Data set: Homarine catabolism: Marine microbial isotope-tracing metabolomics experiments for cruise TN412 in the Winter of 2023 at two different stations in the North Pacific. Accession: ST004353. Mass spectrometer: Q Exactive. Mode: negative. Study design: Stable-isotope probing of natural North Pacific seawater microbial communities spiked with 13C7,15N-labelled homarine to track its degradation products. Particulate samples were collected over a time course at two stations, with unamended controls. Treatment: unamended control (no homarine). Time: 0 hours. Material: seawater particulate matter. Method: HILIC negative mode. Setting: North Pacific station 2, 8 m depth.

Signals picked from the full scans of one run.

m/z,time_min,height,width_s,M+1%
108.019,22.66,3.5e5,24,-
119.060,22.66,7.7e4,13,-
215.009,22.66,4.5e4,22,-
146.046,22.66,4.1e4,8,-
107.043,22.68,3.0e5,40,-
137.035,22.68,2.0e5,39,-
108.039,22.68,8.4e4,10,-
148.062,22.68,6.6e4,17,-
135.038,22.68,5.2e4,19,-
141.066,22.68,4.9e4,48,-
164.065,22.68,4.2e4,19,-
315.883,22.68,4.2e4,12,-
112.051,22.68,4.2e4,13,-
286.889,22.68,4.1e4,41,-
61.027,22.69,6.7e4,20,-
256.891,22.69,6.7e4,10,-
158.072,22.69,5.6e4,8,-
61.001,22.71,2.5e5,7,-
213.074,22.71,1.5e5,7,-
236.915,22.71,5.9e4,8,-
214.081,22.72,1.2e5,62,-
186.067,22.72,4.1e4,20,-
199.062,22.74,6.7e4,21,-
207.088,22.74,4.8e4,23,-
230.068,22.74,4.6e4,17,-
229.084,22.74,4.2e4,9,-
255.100,22.74,4.1e4,20,-
226.073,22.76,4.1e4,13,-
192.077,22.76,4.1e4,19,-
144.019,22.77,4.3e4,20,-
241.895,22.79,4.1e4,15,-
61.017,22.85,2.0e5,7,-
245.914,22.85,5.4e4,30,-
180.041,22.88,5.3e4,10,-
274.909,22.91,4.7e4,16,-
232.924,22.91,4.6e4,13,-
211.911,22.96,4.7e4,8,-
98.024,22.97,4.2e5,36,-
253.903,22.99,8.4e4,45,-
158.072,23.01,4.3e4,26,-
76.987,23.04,4.7e5,10,-
138.030,23.05,1.6e5,20,-
192.972,23.07,5.4e4,43,-
76.990,23.08,2.5e5,389,-
162.959,23.08,6.8e4,7,-
90.009,23.10,4.3e5,25,-
169.051,23.10,7.3e4,49,-
174.940,23.10,6.9e4,36,-
93.008,23.12,4.0e5,36,-
190.974,23.13,1.1e5,50,-
256.947,23.13,4.5e4,45,-
133.984,23.15,9.6e4,80,-
152.082,23.16,4.3e4,8,-
61.001,23.18,3.7e5,59,-
98.966,23.18,5.1e4,22,-
157.011,23.18,4.5e4,6,-
133.051,23.19,3.8e5,28,-
107.043,23.19,2.8e5,48,-
206.952,23.19,1.6e5,47,-
230.105,23.19,5.2e4,66,-
225.089,23.19,5.2e4,13,-
262.902,23.19,5.0e4,8,-
178.073,23.19,5.0e4,7,-
154.025,23.19,5.0e4,11,-
200.094,23.19,4.9e4,36,-
165.066,23.19,4.6e4,6,-
128.046,23.19,4.3e4,10,-
124.051,23.21,4.7e5,30,-
147.067,23.21,3.1e5,45,-
157.051,23.21,2.9e5,61,-
116.024,23.21,2.6e5,53,-
135.055,23.21,2.0e5,53,-
134.071,23.21,1.6e5,50,-
201.078,23.21,1.5e5,13,-
160.062,23.21,1.0e5,23,-
123.030,23.21,9.0e4,13,-
139.062,23.21,6.5e4,12,-
191.093,23.21,6.3e4,33,-
206.068,23.21,6.0e4,35,-
61.036,23.21,5.6e4,48,-
136.040,23.21,5.5e4,9,-
155.035,23.21,4.9e4,19,-
103.029,23.21,4.6e4,33,-
80.024,23.21,4.6e4,12,-
176.065,23.21,4.2e4,9,-
188.093,23.21,4.2e4,8,-
199.073,23.21,4.1e4,17,-
132.983,23.24,3.8e5,80,-
215.010,23.24,4.5e4,30,-
220.917,23.24,4.3e4,10,-
101.060,23.26,1.4e5,32,-
61.003,23.26,8.0e4,14,-
314.882,23.26,5.4e4,72,-
215.057,23.26,4.1e4,14,-
73.016,23.27,3.9e5,13,-
214.081,23.27,1.1e5,34,-
187.930,23.27,5.4e4,16,-
191.975,23.27,4.7e4,36,-
207.953,23.27,4.6e4,21,-
283.880,23.27,4.4e4,16,-
111.055,23.30,3.6e5,27,-
148.014,23.30,4.0e4,9,-
134.981,23.32,1.2e5,62,-
149.962,23.32,7.3e4,48,-
215.068,23.32,4.6e4,14,-
75.993,23.33,2.4e5,208,-
135.067,23.35,1.0e5,50,-
150.959,23.35,6.9e4,23,-
226.073,23.35,5.5e4,52,-
246.100,23.35,5.0e4,7,-
208.950,23.35,4.9e4,50,-
137.071,23.35,4.3e4,16,-
256.947,23.35,4.2e4,7,-
119.048,23.35,4.1e4,11,-
164.057,23.36,5.7e4,35,-
64.018,23.36,4.8e4,10,-
174.042,23.36,4.8e4,41,-
222.930,23.38,1.1e5,45,-
157.011,23.38,4.5e4,8,-
61.017,23.40,3.0e5,4,-
142.040,23.41,9.1e4,25,-
93.019,23.41,7.2e4,8,-
153.066,23.41,5.7e4,18,-
169.061,23.41,4.8e4,12,-
118.040,23.43,4.1e5,23,-
164.082,23.43,7.8e4,41,-
176.082,23.43,6.7e4,61,-
145.040,23.43,4.5e4,9,-
87.027,23.43,4.3e4,7,-
99.027,23.44,5.5e4,16,-
222.915,23.44,4.9e4,6,-
223.083,23.44,4.8e4,30,-
126.066,23.46,5.0e4,42,-
188.057,23.47,1.4e5,40,-
192.041,23.47,5.9e4,11,-
151.070,23.47,4.8e4,7,-
283.880,23.50,6.0e4,8,-
64.005,23.50,5.1e4,7,-
265.910,23.50,4.9e4,7,-
215.094,23.50,4.1e4,18,-
171.138,23.52,4.9e4,35,-
211.912,23.52,4.7e4,19,-
148.961,23.54,3.9e5,114,-
190.918,23.54,7.6e4,52,-
117.091,23.54,4.3e4,9,-
212.235,23.54,4.0e4,6,-
110.043,23.55,2.2e5,41,-
115.029,23.55,8.8e4,47,-
138.913,23.55,6.0e4,47,-
158.072,23.55,5.0e4,20,-
241.085,23.55,4.2e4,7,-
138.038,23.55,4.1e4,18,-
96.008,23.57,4.7e5,29,-
135.030,23.57,1.8e5,33,-
106.016,23.57,6.1e4,9,-
117.928,23.57,5.9e4,21,-
148.014,23.57,5.4e4,13,-
208.072,23.57,5.3e4,15,-
81.008,23.57,4.3e4,8,-
179.046,23.57,4.2e4,17,-
201.042,23.57,4.1e4,13,-
164.057,23.58,5.4e4,25,-
119.043,23.58,4.4e4,7,-
241.895,23.58,4.3e4,11,-
90.018,23.60,5.1e4,22,-
198.052,23.60,4.1e4,24,-
94.992,23.61,3.2e5,106,-
256.891,23.61,6.3e4,35,-
178.073,23.61,5.8e4,31,-
215.010,23.61,5.5e4,22,-
231.089,23.61,5.4e4,6,-
220.916,23.61,5.2e4,22,-
61.036,23.63,5.8e4,9,-
61.998,23.64,1.1e5,44,-
235.084,23.64,5.0e4,26,-
215.057,23.64,4.5e4,12,-
230.105,23.66,4.1e4,9,-
61.017,23.67,2.1e5,5,-
135.019,23.67,2.0e5,37,-
137.046,23.67,1.9e5,46,-
148.062,23.67,4.9e4,12,-
122.966,23.69,1.5e5,6,-
117.020,23.69,1.5e5,21,-
123.030,23.69,1.3e5,21,-
117.091,23.71,4.4e4,11,-
197.068,23.72,5.1e4,13,-
68.024,23.72,4.5e4,12,-
78.958,23.72,4.5e4,14,-
80.964,23.75,4.4e5,101,-
80.024,23.77,6.8e4,53,-
203.093,23.77,5.7e4,53,-
145.040,23.77,5.6e4,15,-
167.065,23.77,5.4e4,12,-
161.035,23.77,5.4e4,6,-
219.052,23.77,4.9e4,27,-
137.071,23.77,4.3e4,17,-
107.011,23.77,4.1e4,8,-
112.027,23.77,4.1e4,17,-
123.019,23.79,4.1e5,50,-
111.055,23.79,3.7e5,19,-
